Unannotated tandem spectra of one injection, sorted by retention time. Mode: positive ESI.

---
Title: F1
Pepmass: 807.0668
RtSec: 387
mz: [124.999,146.981,184.073,491.253,601.519,623.501,624.504,747.493,748.497]
intensity: [4,6,78,4,22,100,13,82,12]

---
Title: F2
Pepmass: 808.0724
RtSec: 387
mz: [184.073,624.504,748.495,806.004]
intensity: [100,7,8,3]

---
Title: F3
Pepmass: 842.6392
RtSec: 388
mz: [184.073,784.582,842.635]
intensity: [11,100,23]

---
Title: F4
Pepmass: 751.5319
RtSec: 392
mz: [355.291,364.264,364.296,365.268,366.270,385.273,386.286,387.277,388.269,388.286,390.286,509.288,510.301,608.539,609.499,609.551,610.518,751.539]
intensity: [3,3,1,9,4,7,13,14,2,8,2,1,4,1,2,4,25,100]

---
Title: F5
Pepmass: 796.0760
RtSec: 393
mz: [124.998,184.074,185.076,590.508,612.511,623.513,736.483,747.489,748.477,766.570,784.579,785.589,794.026]
intensity: [3,100,3,2,3,3,5,2,4,3,14,17,6]

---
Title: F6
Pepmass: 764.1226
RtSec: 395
mz: [86.098,125.004,184.073,185.073,186.076,502.309,575.513,579.536,581.489,635.937,705.475,742.590]
intensity: [2,2,48,13,17,3,7,100,5,4,6,4]

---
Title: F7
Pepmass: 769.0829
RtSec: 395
mz: [125.000,184.073,185.077,186.079,627.530]
intensity: [4,100,7,3,6]

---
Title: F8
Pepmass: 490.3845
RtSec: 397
mz: [55.056,83.084,100.114,391.285,490.391]
intensity: [3,3,35,10,100]

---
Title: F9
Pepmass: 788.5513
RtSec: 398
mz: [125.008,184.073,185.077,186.079,605.496,647.487,647.511,729.480,743.567,760.570,761.591,782.543,782.570,783.579,784.591,785.578,786.039,786.113]
intensity: [9,91,24,17,29,7,6,100,6,11,8,12,8,6,8,24,8,7]

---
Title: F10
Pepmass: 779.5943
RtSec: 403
mz: [445.260,478.327,485.244,491.292,504.317,504.342,505.353,544.311,577.520,596.536,638.536,651.441,720.528,720.550,739.424,739.463,760.559,760.598]
intensity: [3,70,7,3,3,100,3,14,16,50,25,33,31,13,4,6,4,26]

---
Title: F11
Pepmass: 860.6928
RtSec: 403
mz: [125.005,184.073,578.512,604.318,760.551,760.583,760.642,761.589,761.631,800.548]
intensity: [6,85,9,5,3,92,5,100,5,18]

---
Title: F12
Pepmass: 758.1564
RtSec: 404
mz: [125.001,184.074]
intensity: [3,100]

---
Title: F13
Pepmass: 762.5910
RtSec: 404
mz: [125.001,184.074,185.077,186.078,760.164,762.589]
intensity: [1,32,10,4,1,100]

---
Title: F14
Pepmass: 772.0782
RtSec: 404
mz: [124.999,146.980,184.074,185.076,186.075,504.343,577.500,578.498,599.491,600.519,723.496,724.482,760.591,761.578,761.604,762.585]
intensity: [4,2,100,11,2,5,3,3,4,3,9,2,56,28,9,6]

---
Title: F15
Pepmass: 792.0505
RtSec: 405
mz: [184.075,651.540,783.553,792.057]
intensity: [75,100,16,22]

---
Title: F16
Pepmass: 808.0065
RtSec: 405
mz: [86.097,125.001,184.073,185.080,748.476,760.592,762.560,762.597,782.583,786.606]
intensity: [3,11,100,10,13,29,4,6,8,6]

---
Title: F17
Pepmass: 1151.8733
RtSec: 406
mz: [184.075,478.339,504.351,723.497,760.576,760.628,761.561,761.596,782.568,783.570,783.604,1151.857]
intensity: [9,3,3,7,67,4,2,39,100,44,7,74]

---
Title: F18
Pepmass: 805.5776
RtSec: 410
mz: [184.075,185.074,185.083,478.334,502.325,504.366,506.350,507.375,526.315,527.338,622.559,663.448,718.550,746.540,786.612,805.578]
intensity: [4,3,1,1,2,1,7,4,4,1,4,2,2,4,5,100]

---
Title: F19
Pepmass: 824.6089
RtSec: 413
mz: [162.954,184.074,526.322,641.486,765.478,821.903,821.956,824.616]
intensity: [3,20,2,2,28,3,1,100]

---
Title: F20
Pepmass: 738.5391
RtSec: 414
mz: [171.114,203.177,269.221,280.307,293.290,361.276,378.274,452.324,484.266,484.289,597.519,738.543]
intensity: [1,2,1,1,4,39,27,2,3,3,11,100]

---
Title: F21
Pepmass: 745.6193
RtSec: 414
mz: [184.073,603.535,604.537,745.613]
intensity: [22,9,100,53]

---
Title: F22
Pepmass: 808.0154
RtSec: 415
mz: [146.983,184.072,185.079,603.533,625.511,749.513,786.589,787.599,788.566,788.607]
intensity: [5,87,11,4,44,39,50,100,11,2]

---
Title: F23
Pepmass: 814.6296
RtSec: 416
mz: [184.073,185.076,186.077,187.080]
intensity: [100,25,20,6]

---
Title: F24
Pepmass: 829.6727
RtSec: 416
mz: [184.073,465.345,771.637,811.677,829.672]
intensity: [34,2,1,7,100]

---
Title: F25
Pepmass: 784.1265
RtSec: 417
mz: [125.002,184.074,185.073]
intensity: [2,100,13]

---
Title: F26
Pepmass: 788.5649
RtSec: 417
mz: [125.000,184.073,185.076,186.077,786.091]
intensity: [3,100,28,10,3]

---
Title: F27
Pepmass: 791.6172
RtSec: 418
mz: [184.075,185.073,185.078,186.071,186.085,188.080,486.295,649.511,650.500,650.531,732.500,748.498,791.611]
intensity: [12,1,6,4,1,1,1,1,5,5,2,5,100]

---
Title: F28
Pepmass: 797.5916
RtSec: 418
mz: [124.999,184.073,185.076,502.326,625.515,749.499,786.598,787.608]
intensity: [3,100,10,3,6,7,41,6]

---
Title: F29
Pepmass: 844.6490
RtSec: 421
mz: [184.074,786.599,844.648]
intensity: [12,100,27]

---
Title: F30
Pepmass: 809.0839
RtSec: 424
mz: [146.982,184.074,603.542,625.518,626.516,749.507,750.506,809.093]
intensity: [12,31,27,92,6,100,13,6]

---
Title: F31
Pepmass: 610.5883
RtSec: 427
mz: [59.064,123.113,264.270,312.253,313.256,338.283,339.280,534.534,575.490,593.488,610.587]
intensity: [12,1,2,2,1,4,1,6,11,2,100]

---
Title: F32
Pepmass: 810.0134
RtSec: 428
mz: [146.981,184.073,185.072,604.502,604.529,604.559,625.547,626.523,750.512,750.554,791.636]
intensity: [5,100,5,2,6,5,3,42,42,5,4]

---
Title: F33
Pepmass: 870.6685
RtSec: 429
mz: [184.073,812.616,870.667]
intensity: [11,100,21]

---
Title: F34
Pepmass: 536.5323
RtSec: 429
mz: [264.266,265.277,281.052,518.519,536.529]
intensity: [12,12,5,21,100]

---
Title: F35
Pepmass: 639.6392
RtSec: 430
mz: [88.111,534.514,534.535,639.648]
intensity: [17,10,5,100]

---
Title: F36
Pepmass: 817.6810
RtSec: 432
mz: [184.072,185.081,465.333,633.515,634.520,676.540,757.487,757.519,758.516,758.588,759.569,759.634,817.670]
intensity: [33,4,2,2,12,3,4,6,47,3,17,87,100]

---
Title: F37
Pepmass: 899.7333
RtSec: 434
mz: [184.074,800.613,812.613,817.587]
intensity: [11,4,100,3]

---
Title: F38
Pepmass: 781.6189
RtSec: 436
mz: [184.073,492.358,598.550,598.590,612.549,640.574,646.454,722.454,722.490,722.549,781.614]
intensity: [2,1,14,2,1,3,1,1,2,13,100]

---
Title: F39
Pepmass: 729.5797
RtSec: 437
mz: [121.101,245.234,295.325,307.280,308.304,337.273,338.276,339.291,340.298,392.293,393.296,460.288,461.285,587.540,588.471,588.540,711.515,727.204]
intensity: [4,5,5,6,12,99,100,7,6,67,64,10,3,7,4,57,3,5]

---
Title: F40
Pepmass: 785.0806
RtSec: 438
mz: [124.999,146.982,184.073,579.538,601.494,601.516,725.502,767.646,783.148,785.079]
intensity: [2,4,100,4,3,9,21,6,2,12]

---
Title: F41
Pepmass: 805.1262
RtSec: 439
mz: [184.075,746.595,805.126]
intensity: [10,78,100]

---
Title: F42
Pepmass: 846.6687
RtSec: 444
mz: [184.073,788.613]
intensity: [15,100]

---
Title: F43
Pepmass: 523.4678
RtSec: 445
mz: [522.600,523.330,523.473,523.501,523.600]
intensity: [12,3,100,3,20]

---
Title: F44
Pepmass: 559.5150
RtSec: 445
mz: [58.075,123.118,285.238,286.246,313.288,486.433,524.478,559.520]
intensity: [1,1,2,1,1,28,21,100]

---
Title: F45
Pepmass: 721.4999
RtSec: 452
mz: [59.061,59.066,184.076,579.541,580.535,580.556,721.505]
intensity: [1,4,2,6,21,2,100]

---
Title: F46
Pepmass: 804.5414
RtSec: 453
mz: [184.073,301.131,413.266,414.273,621.461,621.503,745.469,746.592,746.621]
intensity: [20,13,75,100,42,12,46,13,20]

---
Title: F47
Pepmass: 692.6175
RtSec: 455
mz: [83.088,100.112,319.188,319.212,375.218,632.468,692.619]
intensity: [2,29,2,3,1,10,100]

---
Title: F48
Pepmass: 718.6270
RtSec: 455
mz: [100.113,184.064,184.074,184.085,601.565,658.473,718.635]
intensity: [20,6,15,4,14,9,100]

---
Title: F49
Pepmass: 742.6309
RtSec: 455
mz: [100.113,184.074,337.261,337.282,406.310,601.500,601.541,742.632]
intensity: [16,17,4,16,7,7,7,100]

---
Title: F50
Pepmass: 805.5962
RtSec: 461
mz: [143.154,184.065,185.078,385.264,385.284,386.272,414.277,415.284,420.320,421.330,622.488,622.539,664.583,746.455,746.479,746.498,747.562,805.588]
intensity: [6,2,1,12,4,9,3,4,9,4,2,2,9,3,6,2,5,100]

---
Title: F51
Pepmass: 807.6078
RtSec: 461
mz: [184.072,185.077,586.585,624.564,624.628,748.495,748.567,749.633,793.651]
intensity: [57,12,12,32,12,7,100,30,22]

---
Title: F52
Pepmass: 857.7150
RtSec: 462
mz: [184.074,758.571,774.542,799.664]
intensity: [22,6,5,100]

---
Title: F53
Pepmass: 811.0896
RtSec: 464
mz: [146.982,184.074,264.272,587.595,626.580,627.587,630.617,648.604,750.562,750.594,751.491,751.581,787.695,792.672]
intensity: [5,14,3,6,16,60,5,2,4,4,7,100,3,7]

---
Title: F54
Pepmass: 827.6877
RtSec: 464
mz: [184.071,185.073,768.566]
intensity: [100,32,54]

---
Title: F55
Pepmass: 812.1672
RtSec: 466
mz: [184.073,586.597,626.605,627.582,628.582,750.573,751.572,752.557,752.585,787.658,788.620,788.692,793.659,809.649,809.688,810.641,810.662,812.162]
intensity: [100,11,12,34,27,23,20,22,54,40,8,29,29,71,13,34,13,45]

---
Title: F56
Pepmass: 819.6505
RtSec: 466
mz: [184.073,429.239,586.586,604.608,612.612,612.627,630.611,636.627,760.617,760.635,761.593,790.098,813.672,819.651]
intensity: [7,1,9,6,1,3,2,3,11,3,6,2,5,100]

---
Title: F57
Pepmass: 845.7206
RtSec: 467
mz: [184.073,758.581,769.649,786.601,787.604,787.667,845.718]
intensity: [23,2,4,3,14,100,27]

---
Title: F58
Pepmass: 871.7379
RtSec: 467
mz: [184.073,812.559,813.613,813.686,871.734]
intensity: [16,3,6,100,19]

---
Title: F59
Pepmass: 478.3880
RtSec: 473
mz: [88.113,355.063,418.326,478.385]
intensity: [35,3,2,100]

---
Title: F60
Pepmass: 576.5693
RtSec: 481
mz: [102.127,236.235,559.389,576.569]
intensity: [3,22,11,100]

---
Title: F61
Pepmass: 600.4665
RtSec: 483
mz: [313.274,383.304,415.256,565.505,583.455]
intensity: [37,14,93,100,51]

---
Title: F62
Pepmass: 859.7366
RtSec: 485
mz: [184.071,764.589,783.668,801.690,859.731]
intensity: [17,5,2,100,25]

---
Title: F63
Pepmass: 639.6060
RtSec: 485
mz: [338.278,339.292,340.292,341.304,342.309,603.529,604.538,622.556]
intensity: [3,11,14,2,4,4,100,3]

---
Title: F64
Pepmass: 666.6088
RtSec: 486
mz: [95.086,283.264,311.289,311.300,631.547,648.616]
intensity: [12,5,100,85,16,36]

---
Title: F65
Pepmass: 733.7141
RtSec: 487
mz: [88.115,133.086,184.076,250.249,282.276,592.563,616.600,628.595,733.711]
intensity: [40,4,41,4,17,13,39,29,100]

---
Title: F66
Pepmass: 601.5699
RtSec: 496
mz: [133.091,416.256,510.458,528.481,584.440]
intensity: [4,100,17,91,9]

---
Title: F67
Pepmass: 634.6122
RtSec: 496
mz: [238.253,262.253,264.267,616.597,634.617]
intensity: [4,26,2,100,64]

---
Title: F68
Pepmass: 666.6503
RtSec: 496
mz: [184.073,311.293,337.281,369.339,430.368,631.560,666.653]
intensity: [7,9,13,7,4,100,66]

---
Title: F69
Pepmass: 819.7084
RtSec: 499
mz: [184.073,185.074,186.079,187.079,429.235,429.254,761.567,761.590,762.640,801.720,815.692,815.724,819.713]
intensity: [17,4,7,2,4,1,1,10,1,4,2,1,100]

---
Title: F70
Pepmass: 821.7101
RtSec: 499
mz: [184.072,184.083,392.382,608.633,632.631,638.592,638.636,761.650,762.465,762.558,762.632,762.695,763.601,819.079,821.709]
intensity: [1,1,1,1,1,1,13,1,1,4,22,1,5,1,100]

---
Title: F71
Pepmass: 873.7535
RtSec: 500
mz: [184.073,786.596,814.601,815.699,873.745]
intensity: [17,3,6,100,28]

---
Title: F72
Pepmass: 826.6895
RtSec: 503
mz: [184.073,436.350,632.634,654.612,685.601,766.579,767.479,767.528,767.593,777.561,778.591,778.617,808.725,815.700,816.696,821.167]
intensity: [55,9,10,23,5,3,17,10,7,3,16,10,12,100,12,2]

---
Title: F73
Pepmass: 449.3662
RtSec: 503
mz: [59.063]
intensity: [100]

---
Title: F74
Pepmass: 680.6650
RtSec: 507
mz: [59.064,264.263,265.252,381.298,383.311,407.318,435.350,463.379,495.265,519.449,551.330,575.494,603.558,607.394,607.413,645.562,663.455,680.665]
intensity: [6,4,5,22,16,15,5,8,15,6,6,6,10,12,8,10,68,100]

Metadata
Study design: Rats selectively bred for low (LCR) or high (HCR) running capacity were sampled at rest or after 10 minutes of exercise. Mitochondria isolated from gastrocnemius muscle were profiled by lipidomics-style LC-MS. The design compares exercise versus rest and the two lines.
Sample: run type: pooled QC; method: positive mode
Data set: Metabolomics Workbench ST000671 - GNPS - LCR/HCR rat mitochondrial study
